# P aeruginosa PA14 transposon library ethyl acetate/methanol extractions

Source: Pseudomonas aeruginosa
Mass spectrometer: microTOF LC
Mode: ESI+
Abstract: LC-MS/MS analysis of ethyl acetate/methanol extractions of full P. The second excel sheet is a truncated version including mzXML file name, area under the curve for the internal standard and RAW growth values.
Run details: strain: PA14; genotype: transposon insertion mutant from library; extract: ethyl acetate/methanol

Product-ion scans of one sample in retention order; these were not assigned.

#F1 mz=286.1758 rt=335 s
{"peak_mz": [286.1788, 186.0545, 175.0580, 146.0581, 187.0539, 188.0680, 202.0876, 176.0620, 174.0566, 160.0715, 162.0511, 200.0765, 253.1125, 131.8677],
 "y": [100, 51, 30, 18, 15, 8, 8, 8, 8, 5, 5, 5, 5, 5]}

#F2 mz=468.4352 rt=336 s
{"peak_mz": [368.3515, 311.2962, 468.4362, 328.3208, 369.3505, 313.2937, 333.2403, 312.2977, 370.3584, 85.0641, 136.0431, 185.1642, 412.3698, 160.0337],
 "y": [100, 41, 39, 20, 15, 8, 6, 6, 6, 5, 5, 5, 5, 4]}

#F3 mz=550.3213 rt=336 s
{"peak_mz": [407.2792, 211.1343, 357.1857, 85.0274, 185.0081, 71.0489, 271.1153, 179.1425, 459.2429, 263.0455, 169.0430, 328.1517, 221.1042, 184.1681],
 "y": [100, 37, 34, 21, 15, 13, 13, 13, 13, 12, 11, 11, 9, 9]}

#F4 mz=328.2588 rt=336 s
{"peak_mz": [328.2618, 172.0733, 326.2460, 253.1140, 221.1015, 184.0717, 159.0648, 203.0887, 185.0933, 254.1073, 227.0677, 168.0748, 245.0883, 271.1205],
 "y": [100, 37, 24, 23, 17, 15, 15, 13, 9, 9, 7, 7, 7, 6]}

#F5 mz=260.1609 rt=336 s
{"peak_mz": [260.1643, 175.0605, 258.1494, 147.0658, 159.0658, 148.0663, 200.0765, 186.0582, 245.1016, 146.0566, 188.0672, 176.0675, 203.0506, 193.0438],
 "y": [100, 60, 17, 11, 10, 9, 9, 8, 6, 6, 5, 5, 5, 5]}

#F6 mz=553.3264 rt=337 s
{"peak_mz": [357.1855, 553.3311, 211.1306, 407.2765, 409.2871, 187.0502, 270.1821, 358.1920, 408.2849, 383.1953, 283.2683, 340.3243, 423.1979, 203.0176],
 "y": [100, 84, 58, 40, 22, 18, 14, 14, 12, 12, 11, 10, 10, 9]}

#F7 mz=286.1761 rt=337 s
{"peak_mz": [286.1785, 186.0545, 175.0607, 188.0735, 200.0693, 174.0541, 146.0592, 147.0744, 202.0792, 201.0877, 187.0511, 171.0629, 269.1692, 284.1702],
 "y": [100, 70, 44, 43, 15, 10, 9, 8, 8, 6, 6, 5, 5, 5]}

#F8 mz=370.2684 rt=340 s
{"peak_mz": [370.2703, 159.0665, 162.0561, 175.0608, 352.2617, 160.0742, 172.0756, 198.0929, 353.2713, 145.0724, 153.1272, 144.0379, 107.0849, 146.0645],
 "y": [100, 56, 16, 15, 13, 12, 11, 11, 10, 8, 8, 7, 7, 6]}

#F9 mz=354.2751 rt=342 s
{"peak_mz": [354.2782, 172.0750, 159.0662, 173.0776, 352.2694, 301.7001, 186.0975, 336.2613, 160.0642, 161.0759, 187.0950, 149.0688, 188.1340, 296.2885],
 "y": [100, 25, 19, 10, 7, 4, 3, 3, 3, 3, 2, 2, 2, 2]}

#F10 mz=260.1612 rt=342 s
{"peak_mz": [260.1624, 175.0620, 147.0677, 176.0678, 146.0568, 203.0632, 258.1724, 159.0598, 158.0565, 167.0354, 189.0706, 204.1000, 118.0644, 188.0728],
 "y": [100, 51, 33, 26, 21, 19, 12, 10, 9, 9, 9, 8, 7, 7]}

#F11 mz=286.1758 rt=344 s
{"peak_mz": [286.1800, 186.0538, 175.0616, 188.0703, 147.0700, 146.0631, 187.0568, 201.0786, 202.0869, 200.0748, 172.0564, 189.0768, 199.0861, 171.0712],
 "y": [100, 58, 41, 24, 15, 11, 10, 7, 7, 6, 6, 6, 5, 4]}

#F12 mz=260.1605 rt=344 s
{"peak_mz": [260.1645, 175.0626, 147.0690, 176.0646, 146.0623, 188.0679, 159.0677, 258.1495, 240.2691, 174.0531, 186.0537, 200.0676, 187.0600, 214.1649],
 "y": [100, 54, 18, 16, 14, 12, 11, 10, 8, 7, 7, 6, 6, 5]}

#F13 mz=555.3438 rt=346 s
{"peak_mz": [555.3477, 409.2915, 357.1859, 211.1315, 385.2188, 410.2902, 358.1911, 239.1589, 407.2703, 411.2886, 553.3366, 212.1335, 443.2605, 268.1734],
 "y": [100, 43, 42, 31, 27, 12, 10, 8, 8, 8, 7, 6, 6, 6]}

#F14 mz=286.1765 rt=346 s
{"peak_mz": [286.1800, 186.0558, 175.0599, 174.0538, 147.0675, 188.0683, 184.0730, 146.0539, 187.0617, 189.0742, 200.0610, 214.0852, 159.0676, 202.0863],
 "y": [100, 55, 44, 17, 16, 12, 12, 9, 9, 9, 8, 7, 6, 6]}

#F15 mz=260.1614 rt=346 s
{"peak_mz": [260.1642, 175.0623, 176.0732, 147.0622, 188.0725, 174.0519, 192.1150, 258.1511, 186.0563, 146.0566, 245.1047, 189.0727, 214.1741, 176.0083],
 "y": [100, 31, 12, 10, 9, 9, 6, 6, 6, 6, 6, 5, 5, 4]}

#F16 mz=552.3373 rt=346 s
{"peak_mz": [357.1840, 211.1286, 409.2820, 287.1117, 385.2116, 309.1295, 315.1431, 237.1471, 181.1616, 297.1224, 291.1450, 163.1488, 305.1240, 205.0473],
 "y": [100, 90, 80, 44, 32, 25, 24, 22, 21, 21, 21, 20, 20, 19]}

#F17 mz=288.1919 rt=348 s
{"peak_mz": [286.1805, 175.0626, 186.0530, 188.0669, 187.0586, 146.0587, 159.0676, 176.0686, 174.0556, 189.0760, 219.1714, 184.0730, 268.1661, 158.0563],
 "y": [100, 96, 62, 33, 27, 14, 14, 10, 9, 8, 6, 6, 6, 6]}

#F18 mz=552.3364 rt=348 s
{"peak_mz": [409.2924, 357.1866, 211.1319, 385.2175, 239.1613, 333.1589, 153.1228, 443.2724, 273.1363, 263.0410, 163.1507, 313.1275, 461.2615, 147.0675],
 "y": [100, 66, 40, 27, 24, 19, 17, 17, 16, 15, 13, 12, 12, 11]}

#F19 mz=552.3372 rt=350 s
{"peak_mz": [357.1852, 409.2932, 211.1300, 409.1685, 385.2203, 187.0567, 239.1570, 169.0485, 358.1855, 443.2742, 299.1145, 181.1536, 203.0194, 171.1349],
 "y": [100, 74, 45, 36, 31, 27, 22, 21, 18, 16, 16, 15, 15, 15]}

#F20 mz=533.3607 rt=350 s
{"peak_mz": [181.1563, 153.1256, 163.1474, 199.1676, 171.1354, 135.1162, 97.0638, 83.0835, 95.0829, 164.1493, 121.0997, 109.0974, 111.1170, 107.0847],
 "y": [100, 94, 67, 62, 54, 17, 14, 11, 10, 9, 8, 7, 6, 6]}

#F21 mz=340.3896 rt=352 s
{"peak_mz": [340.3924, 85.1028, 317.1492, 186.0563, 321.0661, 160.1144, 325.3634, 172.0730, 338.3643, 188.0638, 200.1055, 189.0704],
 "y": [100, 12, 10, 9, 9, 7, 7, 7, 6, 6, 6, 5]}

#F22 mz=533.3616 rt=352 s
{"peak_mz": [181.1568, 153.1257, 163.1475, 199.1652, 171.1389, 135.1140, 182.1610, 154.1325, 121.0961, 111.1070, 107.0848, 531.4047, 164.1501, 85.0264],
 "y": [100, 96, 65, 60, 51, 15, 15, 15, 13, 12, 12, 10, 10, 9]}

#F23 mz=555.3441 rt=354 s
{"peak_mz": [555.3494, 409.2931, 385.2185, 357.1892, 211.1332, 187.0578, 239.1600, 169.0479, 358.1901, 461.2756, 137.1308, 266.1452, 410.2912, 221.0855],
 "y": [100, 56, 29, 28, 20, 12, 10, 9, 8, 7, 7, 7, 7, 6]}

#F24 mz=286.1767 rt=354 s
{"peak_mz": [186.0556, 175.0621, 188.0688, 176.0687, 174.0566, 146.0610, 202.0847, 147.0657, 189.0831, 198.0861, 162.0561, 209.0837, 216.1003, 129.0722],
 "y": [100, 92, 28, 26, 17, 15, 14, 12, 10, 9, 8, 7, 7, 6]}

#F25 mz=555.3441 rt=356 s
{"peak_mz": [409.2892, 357.1855, 385.2178, 211.1297, 169.0413, 239.1591, 187.0511, 358.1867, 410.2912, 212.1329, 537.3481, 462.2064, 295.1480, 303.2072],
 "y": [100, 66, 52, 52, 28, 27, 17, 15, 15, 14, 12, 12, 11, 11]}

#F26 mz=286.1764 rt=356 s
{"peak_mz": [175.0636, 286.1801, 186.0522, 188.0701, 147.0693, 202.0830, 187.0579, 201.0785, 200.0748, 198.0947, 174.0504, 130.0587, 176.0717, 146.0673],
 "y": [100, 93, 76, 25, 24, 15, 10, 9, 8, 8, 7, 6, 6, 5]}

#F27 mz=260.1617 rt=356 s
{"peak_mz": [260.1616, 175.0605, 147.0666, 186.0515, 188.0780, 176.0604, 162.0478, 133.0488, 214.0342, 200.1067, 246.1836, 146.0489, 158.0562, 189.0791],
 "y": [100, 30, 16, 15, 12, 10, 9, 7, 7, 6, 6, 6, 5, 5]}

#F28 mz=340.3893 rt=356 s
{"peak_mz": [340.3943, 175.0574, 205.0843, 188.0637, 295.1370, 314.2159, 270.3206, 152.1505, 300.2068, 240.2294, 296.3209],
 "y": [100, 12, 6, 6, 5, 5, 5, 4, 4, 4, 4]}

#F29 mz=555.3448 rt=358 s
{"peak_mz": [409.2869, 555.3462, 211.1291, 357.1816, 537.3486, 538.3489, 410.2909, 397.1919, 342.1304, 314.0803, 449.1039, 239.1675, 240.1602, 385.2215],
 "y": [100, 94, 58, 55, 50, 40, 24, 15, 14, 14, 12, 12, 12, 12]}

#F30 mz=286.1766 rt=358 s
{"peak_mz": [286.1789, 186.0562, 175.0605, 188.0656, 202.0860, 174.0553, 146.0566, 200.0672, 189.0703, 198.0843, 132.0874, 176.0675, 129.0286, 147.0704],
 "y": [100, 81, 56, 18, 13, 10, 9, 8, 7, 6, 6, 6, 5, 5]}

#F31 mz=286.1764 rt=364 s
{"peak_mz": [286.1794, 175.0632, 186.0516, 188.0700, 200.0735, 147.0642, 174.0561, 163.0721, 202.0866, 187.0514, 132.1022, 212.0993, 103.0734, 193.0618],
 "y": [100, 65, 60, 18, 12, 11, 8, 8, 7, 7, 7, 6, 6, 6]}

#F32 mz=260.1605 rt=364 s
{"peak_mz": [260.1641, 175.0628, 188.0728, 147.0641, 258.1371, 149.0999, 146.0605, 245.1649, 178.0610, 186.0669, 246.1840, 159.0678, 174.0606, 241.0307],
 "y": [100, 32, 10, 8, 7, 7, 6, 5, 5, 5, 5, 4, 4, 4]}

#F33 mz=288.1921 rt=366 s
{"peak_mz": [175.0610, 286.1787, 186.0524, 188.0677, 189.0749, 200.0691, 147.0652, 159.0687, 174.0536, 172.0732, 201.0732, 202.0888, 162.0561, 146.0656],
 "y": [100, 93, 87, 20, 14, 14, 13, 13, 10, 10, 9, 9, 9, 8]}

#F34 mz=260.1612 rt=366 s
{"peak_mz": [260.1621, 175.0608, 188.0648, 183.0713, 147.0657, 184.0645, 109.0993, 162.0561, 130.0589, 258.1573, 131.0712, 159.0677, 186.0936, 103.0539],
 "y": [100, 69, 18, 14, 11, 11, 8, 8, 7, 6, 6, 6, 5, 5]}

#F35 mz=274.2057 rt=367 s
{"peak_mz": [258.1856, 272.2000, 159.0677, 245.1694, 259.1991, 95.0563, 149.0064, 202.0878, 147.0599, 175.0582, 245.0949, 146.0644, 172.0732, 200.0900],
 "y": [100, 76, 72, 59, 57, 50, 43, 39, 36, 36, 34, 32, 28, 28]}

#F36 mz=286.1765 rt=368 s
{"peak_mz": [175.0617, 286.1796, 186.0542, 188.0719, 201.0788, 174.0544, 159.0616, 147.0657, 146.0634, 202.0833, 198.0840, 189.0813, 187.0542, 131.0494],
 "y": [100, 97, 67, 24, 15, 15, 14, 13, 13, 13, 12, 10, 10, 9]}

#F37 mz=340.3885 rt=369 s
{"peak_mz": [340.3909, 217.0101, 176.0593, 231.1393, 271.1118, 146.0568, 151.0598, 240.2198, 238.1201, 205.0937],
 "y": [100, 18, 16, 15, 10, 9, 9, 9, 8, 8]}

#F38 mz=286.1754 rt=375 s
{"peak_mz": [186.0536, 175.0601, 188.0751, 174.0582, 189.0722, 130.0661, 147.0635, 201.0696, 224.1095, 119.0636, 202.0831, 158.0563, 187.0558, 184.0777],
 "y": [100, 81, 33, 26, 24, 16, 14, 14, 12, 12, 11, 11, 10, 10]}

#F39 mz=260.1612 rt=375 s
{"peak_mz": [260.1636, 175.0624, 189.0704, 147.0639, 258.1570, 148.0664, 187.0425, 95.0562, 176.0591, 203.1174, 159.0676, 200.1036, 174.0604, 186.0654],
 "y": [100, 39, 16, 14, 12, 12, 7, 7, 6, 6, 5, 5, 4, 4]}

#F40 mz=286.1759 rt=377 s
{"peak_mz": [286.1793, 186.0544, 175.0607, 188.0689, 146.0629, 176.0594, 177.0673, 189.0585, 148.0666, 187.0566, 158.0600, 249.8984, 147.0671, 131.0130],
 "y": [100, 55, 43, 14, 14, 8, 8, 8, 7, 7, 7, 7, 6, 6]}

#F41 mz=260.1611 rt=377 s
{"peak_mz": [260.1643, 175.0643, 147.0715, 188.0641, 186.0582, 176.0645, 201.0789, 130.9984, 146.0646, 129.0578, 104.0459, 202.0834, 258.1484, 171.0798],
 "y": [100, 47, 18, 14, 14, 11, 10, 9, 8, 7, 7, 7, 7, 6]}

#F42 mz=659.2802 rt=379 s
{"peak_mz": [659.2878, 391.1636, 144.0758, 642.5687, 218.1850, 337.0207, 157.0161, 226.0121, 272.1890, 311.3073, 525.1697, 247.0743, 169.0097, 339.0247],
 "y": [100, 12, 8, 7, 7, 6, 6, 6, 6, 6, 6, 5, 5, 5]}

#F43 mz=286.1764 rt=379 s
{"peak_mz": [286.1791, 186.0548, 175.0612, 200.0661, 201.0784, 187.0649, 176.0674, 188.0695, 173.0777, 146.0537, 132.0360, 284.3346, 162.0519, 268.1762],
 "y": [100, 98, 47, 13, 12, 10, 9, 9, 8, 8, 7, 7, 6, 6]}

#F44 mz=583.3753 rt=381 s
{"peak_mz": [583.3770, 385.2195, 437.3157, 239.1579, 438.3124, 210.1067, 368.3462, 457.4338, 184.0720, 247.0632, 468.2809, 254.7770, 342.1640, 369.3665],
 "y": [100, 28, 26, 19, 14, 10, 10, 9, 9, 8, 8, 8, 8, 7]}

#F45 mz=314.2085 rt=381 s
{"peak_mz": [314.2111, 175.0555, 188.0707, 189.0781, 156.0664, 77.0082, 165.1122, 253.1416, 243.0918, 159.0667, 163.1442, 212.0700, 224.0987, 146.0481],
 "y": [100, 28, 18, 16, 14, 13, 13, 12, 12, 11, 11, 11, 11, 11]}

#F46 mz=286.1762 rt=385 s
{"peak_mz": [286.1772, 175.0624, 186.0561, 146.0579, 187.0565, 188.0752, 147.0601, 159.0701, 272.2039, 189.0735, 200.0736, 176.0680, 201.0791, 227.1067],
 "y": [100, 98, 59, 27, 19, 19, 15, 11, 11, 9, 8, 7, 7, 7]}

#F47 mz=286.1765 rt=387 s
{"peak_mz": [186.0544, 175.0648, 188.0687, 184.0835, 202.0903, 133.0490, 146.0582, 174.0500, 284.2880, 187.0528, 200.0859, 147.0678, 216.1005, 162.0481],
 "y": [100, 46, 22, 14, 13, 13, 11, 11, 9, 9, 8, 8, 7, 7]}

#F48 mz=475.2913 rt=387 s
{"peak_mz": [307.1093, 363.1695, 251.0457, 308.1183, 364.1719, 252.0535, 286.2266, 250.0698, 276.1688, 147.1142, 362.1859, 471.3791, 447.3100, 177.0079],
 "y": [100, 91, 87, 21, 13, 10, 10, 7, 7, 7, 7, 6, 6, 5]}

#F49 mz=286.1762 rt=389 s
{"peak_mz": [286.1801, 175.0628, 186.0510, 188.0683, 146.0589, 147.0696, 200.0731, 202.0795, 187.0645, 189.0772, 201.0885, 160.0742, 117.0622, 158.0484],
 "y": [100, 78, 37, 27, 18, 8, 8, 8, 6, 6, 6, 4, 4, 4]}

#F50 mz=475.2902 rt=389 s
{"peak_mz": [251.0475, 307.1089, 363.1764, 252.0505, 364.1652, 308.1148, 331.2075, 175.0154, 172.1066, 153.0719, 306.1225, 419.2415, 471.3510, 325.1223],
 "y": [100, 68, 57, 18, 14, 14, 8, 8, 7, 6, 6, 5, 5, 5]}

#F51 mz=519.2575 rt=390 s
{"peak_mz": [519.2603, 363.1571, 307.1100, 381.2726, 419.2906, 517.3785, 147.0676, 251.0442, 391.2316, 491.4044, 493.3280, 295.1593, 499.3776, 247.0548],
 "y": [100, 13, 9, 8, 7, 7, 7, 7, 6, 6, 6, 6, 6, 5]}

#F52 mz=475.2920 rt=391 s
{"peak_mz": [307.1059, 251.0459, 363.1741, 364.1828, 308.1251, 419.2423, 330.1524, 175.0119, 149.0919, 325.1153, 171.0128, 471.3506, 201.1238, 362.1671],
 "y": [100, 92, 85, 23, 20, 15, 13, 12, 11, 11, 10, 10, 10, 10]}

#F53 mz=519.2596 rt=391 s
{"peak_mz": [519.2669, 307.1136, 341.0467, 419.2250, 427.2766, 516.4424, 286.1829, 135.1154, 371.2083, 481.2831, 298.3433, 332.2404],
 "y": [100, 28, 14, 11, 11, 11, 10, 8, 8, 8, 7, 7]}

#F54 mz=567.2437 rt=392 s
{"peak_mz": [294.0590, 567.2515, 285.2886, 295.0634, 175.1384, 565.5778, 135.1154, 164.0990, 191.1885, 221.1422, 264.0382, 194.0547, 147.1139, 241.2085],
 "y": [100, 32, 13, 10, 9, 9, 8, 7, 7, 7, 7, 7, 6, 6]}

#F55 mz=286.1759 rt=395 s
{"peak_mz": [286.1785, 175.0620, 186.0534, 146.0566, 188.0698, 174.0522, 176.0697, 184.0820, 200.0711, 162.0537, 201.0719, 159.0761, 170.0558, 164.0585],
 "y": [100, 83, 65, 23, 16, 15, 15, 15, 14, 12, 10, 9, 9, 9]}

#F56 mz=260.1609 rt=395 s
{"peak_mz": [175.0631, 147.0623, 258.1501, 202.0892, 103.0540, 162.0562, 130.0663, 117.0485, 163.0558, 214.1229, 189.0181, 188.0816],
 "y": [100, 21, 14, 10, 9, 9, 9, 8, 8, 7, 7, 6]}

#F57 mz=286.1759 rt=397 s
{"peak_mz": [286.1779, 186.0550, 175.0615, 188.0708, 200.0676, 189.0708, 284.2938, 187.0562, 202.0861, 147.0632, 174.0572, 201.0768, 176.0649, 130.0627],
 "y": [100, 52, 51, 29, 17, 13, 13, 12, 12, 11, 10, 9, 8, 8]}

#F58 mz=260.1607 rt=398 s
{"peak_mz": [260.1630, 175.0613, 188.0748, 93.0596, 176.0694, 147.0709, 189.0704, 104.0462, 186.0654, 144.0760, 146.0614, 202.0922, 85.0440, 123.1176],
 "y": [100, 62, 23, 8, 7, 7, 7, 6, 6, 5, 5, 5, 5, 4]}

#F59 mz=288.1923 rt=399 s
{"peak_mz": [288.1947, 286.1794, 175.0608, 186.0556, 188.0665, 162.0562, 174.0522, 146.0578, 200.0716, 187.0607, 189.0764, 130.0711, 202.0875, 147.0677],
 "y": [100, 44, 43, 25, 20, 5, 5, 5, 5, 4, 4, 4, 4, 3]}

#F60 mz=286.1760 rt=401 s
{"peak_mz": [286.1797, 175.0633, 186.0566, 147.0653, 187.0581, 189.0734, 201.0749, 146.0598, 214.0963, 188.0745, 228.1065, 202.0861, 170.0870, 159.0678],
 "y": [100, 76, 59, 15, 14, 12, 9, 9, 9, 9, 8, 8, 6, 6]}

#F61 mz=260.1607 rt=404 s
{"peak_mz": [260.1627, 175.0612, 147.0675, 146.0567, 189.0757, 159.0489, 162.0317, 176.0669, 188.0639, 186.0588, 148.0742, 174.0634, 187.0513, 191.0917],
 "y": [100, 29, 16, 11, 6, 4, 4, 4, 4, 3, 3, 3, 3, 3]}

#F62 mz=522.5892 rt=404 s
{"peak_mz": [522.5966, 479.2599, 480.2697, 105.0760, 451.3087, 519.5617, 497.2714, 270.3103, 288.2246, 481.2693, 271.3173, 385.2406, 520.2739, 519.2609],
 "y": [100, 27, 25, 12, 9, 9, 8, 8, 7, 7, 7, 7, 7, 5]}

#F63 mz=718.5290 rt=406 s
{"peak_mz": [577.5177, 578.5172, 265.2517, 341.2943, 339.2799, 73.0289, 247.2452, 240.2396, 81.0655, 579.5334, 109.0927, 407.1376, 313.2794, 197.0768],
 "y": [100, 27, 17, 15, 12, 9, 9, 9, 8, 8, 8, 8, 7, 7]}

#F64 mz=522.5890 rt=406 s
{"peak_mz": [522.5942, 479.2672, 480.2647, 165.9251, 121.1033, 270.3043, 298.3653, 484.3650, 199.1942, 452.9490, 183.0973, 292.7115],
 "y": [100, 13, 10, 9, 7, 7, 7, 7, 6, 6, 5, 5]}

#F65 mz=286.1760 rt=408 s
{"peak_mz": [286.1784, 186.0544, 175.0626, 187.0529, 176.0693, 147.0681, 174.0544, 188.0709, 202.0930, 200.0655, 198.0898, 214.0851, 172.0774, 106.0653],
 "y": [100, 80, 48, 17, 16, 14, 13, 9, 9, 7, 6, 5, 5, 5]}

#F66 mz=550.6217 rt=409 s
{"peak_mz": [228.9841, 188.0734, 202.1655, 222.0731, 270.1961, 508.4940, 298.3615, 307.2064, 313.1787, 365.2654, 260.1696, 313.9801, 547.4315, 180.0830],
 "y": [100, 88, 74, 74, 71, 71, 65, 65, 65, 65, 62, 62, 59, 56]}

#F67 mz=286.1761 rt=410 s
{"peak_mz": [286.1793, 186.0553, 175.0638, 146.0572, 188.0694, 202.0817, 174.0589, 187.0584, 200.0739, 162.0504, 147.0664, 201.0793, 136.0436, 184.0824],
 "y": [100, 91, 57, 24, 21, 17, 16, 16, 12, 8, 8, 8, 7, 7]}

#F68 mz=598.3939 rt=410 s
{"peak_mz": [345.1378, 225.1038, 272.2114, 161.1329, 277.1872, 525.3184, 150.0123, 176.0598, 183.0633, 326.2736, 463.2504, 295.1382, 314.2058, 324.1356],
 "y": [100, 94, 94, 91, 91, 91, 86, 86, 71, 71, 71, 60, 60, 60]}

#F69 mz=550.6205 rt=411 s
{"peak_mz": [550.6262, 298.3555, 329.1815, 547.3566, 311.2975, 244.1287, 368.1458, 507.3589, 184.8788, 246.1146, 255.1559, 509.3422, 229.1576, 289.1245],
 "y": [100, 12, 8, 7, 7, 6, 6, 6, 6, 6, 6, 6, 6, 5]}

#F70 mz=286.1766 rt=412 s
{"peak_mz": [286.1768, 186.0551, 175.0626, 147.0667, 188.0683, 187.0569, 146.0577, 176.0654, 202.0816, 192.0642, 174.0563, 201.0752, 184.0759, 159.0647],
 "y": [100, 63, 49, 12, 10, 10, 8, 8, 7, 6, 6, 5, 5, 4]}

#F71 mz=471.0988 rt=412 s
{"peak_mz": [172.1121, 116.0507, 471.1036, 132.0802, 253.2142, 286.0323, 118.0435, 401.2424, 123.1176, 279.2917, 327.2405, 288.0284, 159.0678, 174.1194],
 "y": [100, 28, 20, 11, 11, 11, 10, 9, 9, 9, 9, 8, 8, 8]}

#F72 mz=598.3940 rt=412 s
{"peak_mz": [598.3981, 314.2085, 365.1789, 425.3687, 576.1935, 260.1584, 596.5981, 298.2107, 188.0745, 596.2712, 191.0301, 379.2714, 301.0803, 373.1516],
 "y": [100, 20, 14, 13, 13, 12, 12, 11, 10, 10, 10, 10, 10, 10]}

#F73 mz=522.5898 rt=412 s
{"peak_mz": [522.5928, 298.3489, 275.1209, 270.3036, 147.1140, 363.2325, 286.1832, 120.0464, 276.1157, 347.1719, 227.2024, 483.3975, 299.1920, 441.2906],
 "y": [100, 13, 12, 10, 9, 6, 6, 6, 5, 5, 5, 5, 4, 4]}

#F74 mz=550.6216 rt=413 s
{"peak_mz": [550.6291, 298.3415, 457.2187, 548.2800, 511.3999, 299.3528, 185.1297, 326.1346, 342.2252, 505.2635, 370.1410, 425.4081, 379.1721, 391.3956],
 "y": [100, 23, 12, 11, 10, 9, 8, 8, 8, 8, 8, 7, 7, 7]}

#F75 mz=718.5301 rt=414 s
{"peak_mz": [577.5157, 578.5186, 339.2827, 579.5170, 239.2368, 282.2771, 308.2961, 265.2515, 121.1004, 260.1576, 575.4922, 313.2774, 95.0871],
 "y": [100, 41, 11, 10, 9, 9, 8, 6, 5, 5, 5, 5, 4]}

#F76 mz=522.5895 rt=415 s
{"peak_mz": [522.5966, 270.3096, 410.9001, 475.2045, 216.1183, 479.2845, 95.0871, 183.0363, 298.3497, 463.2750, 251.0475, 299.3454, 364.3864, 421.1317],
 "y": [100, 7, 7, 6, 5, 5, 5, 5, 5, 4, 4, 4, 4, 4]}

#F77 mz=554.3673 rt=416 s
{"peak_mz": [554.3676, 551.6333, 550.6293, 144.0835, 552.6293, 248.1778, 298.3405, 500.3887, 113.0557, 117.1034, 439.3905, 239.1635, 308.2336, 288.1811],
 "y": [100, 34, 20, 11, 11, 10, 9, 9, 8, 8, 8, 8, 8, 8]}

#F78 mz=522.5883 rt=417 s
{"peak_mz": [522.5932, 298.3471, 166.0891, 270.3057, 291.2297, 262.2596, 381.2472, 504.4749, 387.2571, 464.0032, 300.3614, 139.1157, 251.2802, 450.2256],
 "y": [100, 8, 7, 7, 7, 5, 5, 5, 5, 5, 5, 5, 4, 4]}

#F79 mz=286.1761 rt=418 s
{"peak_mz": [286.1791, 175.0606, 186.0561, 188.0693, 146.0643, 200.0708, 147.0681, 202.0800, 187.0582, 214.0849, 203.0934, 159.0677, 176.0672, 268.1872],
 "y": [100, 65, 41, 17, 10, 9, 8, 8, 7, 7, 4, 4, 3, 3]}

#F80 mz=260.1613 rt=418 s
{"peak_mz": [260.1637, 175.0608, 159.0677, 176.0656, 147.0636, 146.0582, 258.1409, 200.1128, 186.0415, 188.0667, 202.0833, 231.1199, 198.0891, 134.0507],
 "y": [100, 61, 21, 18, 10, 10, 7, 6, 6, 5, 5, 5, 4, 4]}

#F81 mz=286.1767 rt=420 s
{"peak_mz": [186.0529, 286.1796, 175.0624, 188.0698, 176.0676, 147.0696, 146.0579, 187.0591, 162.0560, 200.0712, 198.0920, 201.0720, 189.0764, 202.0871],
 "y": [100, 83, 28, 23, 10, 9, 9, 7, 7, 7, 6, 5, 5, 5]}

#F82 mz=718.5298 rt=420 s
{"peak_mz": [577.5168, 578.5203, 575.5059, 576.5087, 308.2979, 265.2526, 237.2234, 579.5262, 339.2910, 247.2427, 239.2340, 135.1137, 109.0999, 282.2815],
 "y": [100, 47, 42, 23, 13, 13, 12, 12, 8, 8, 7, 7, 7, 7]}

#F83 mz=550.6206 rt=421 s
{"peak_mz": [550.6240, 298.3412, 229.1472, 548.3764, 127.0668, 227.1062, 509.3595, 311.2964, 219.1845, 325.0646, 481.2693, 341.1645, 260.1685, 296.3430],
 "y": [100, 12, 7, 7, 6, 6, 5, 5, 5, 5, 5, 4, 4, 4]}

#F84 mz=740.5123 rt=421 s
{"peak_mz": [164.0080, 697.4602, 577.5193, 599.4908, 81.0712, 413.2042, 597.4961, 288.2030, 737.4894, 708.7744, 289.2210, 384.3153, 601.5120, 698.4674],
 "y": [100, 16, 15, 13, 11, 10, 9, 8, 8, 7, 7, 7, 7, 6]}

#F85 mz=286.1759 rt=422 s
{"peak_mz": [286.1792, 186.0539, 175.0620, 188.0687, 187.0585, 146.0601, 202.0848, 200.0693, 147.0684, 214.0884, 176.0706, 174.0542, 184.0722, 189.0817],
 "y": [100, 77, 40, 18, 11, 10, 10, 7, 7, 7, 7, 6, 4, 4]}

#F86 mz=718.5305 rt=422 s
{"peak_mz": [577.5194, 575.5026, 578.5237, 576.5037, 239.2382, 339.2892, 282.2804, 265.2504, 313.2745, 308.2920, 121.1033, 579.5176, 97.1012, 93.0698],
 "y": [100, 57, 45, 23, 13, 11, 10, 10, 8, 8, 6, 6, 6, 6]}

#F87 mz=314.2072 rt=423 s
{"peak_mz": [314.2097, 175.0605, 312.1904, 147.0677, 188.0718, 189.0794, 174.0559, 216.1137, 176.0621, 202.0905, 146.0645, 214.0811, 186.0651, 226.1469],
 "y": [100, 38, 22, 20, 20, 13, 11, 11, 9, 9, 9, 9, 8, 8]}

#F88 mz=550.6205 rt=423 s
{"peak_mz": [550.6262, 298.3426, 286.1892, 417.2311, 129.0939, 159.1161, 258.1370, 137.1159, 354.2386, 531.3239, 316.2263, 317.2745, 381.2638, 511.4050],
 "y": [100, 20, 7, 6, 6, 5, 5, 4, 4, 4, 4, 4, 4, 4]}

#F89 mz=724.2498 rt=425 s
{"peak_mz": [683.2333, 685.2326, 684.2309, 667.1979, 686.2413, 359.0461, 433.1170, 669.2005, 668.2070, 721.3544, 415.0990],
 "y": [100, 28, 27, 17, 7, 7, 6, 5, 5, 4, 4]}

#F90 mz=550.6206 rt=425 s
{"peak_mz": [550.6246, 381.2635, 298.3407, 259.0802, 183.0802, 363.2538, 220.1768, 186.1808, 197.0769, 299.3557, 547.4451, 168.0421, 507.4584, 548.6246],
 "y": [100, 14, 14, 8, 7, 7, 6, 6, 5, 5, 5, 4, 4, 4]}

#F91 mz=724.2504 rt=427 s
{"peak_mz": [683.2357, 684.2415, 685.2280, 667.2045, 686.2335, 415.1089, 668.2062, 333.0284, 349.0618, 685.4436, 359.0519, 627.1574, 399.0739, 549.2180],
 "y": [100, 34, 28, 15, 14, 10, 9, 6, 6, 6, 5, 5, 5, 5]}
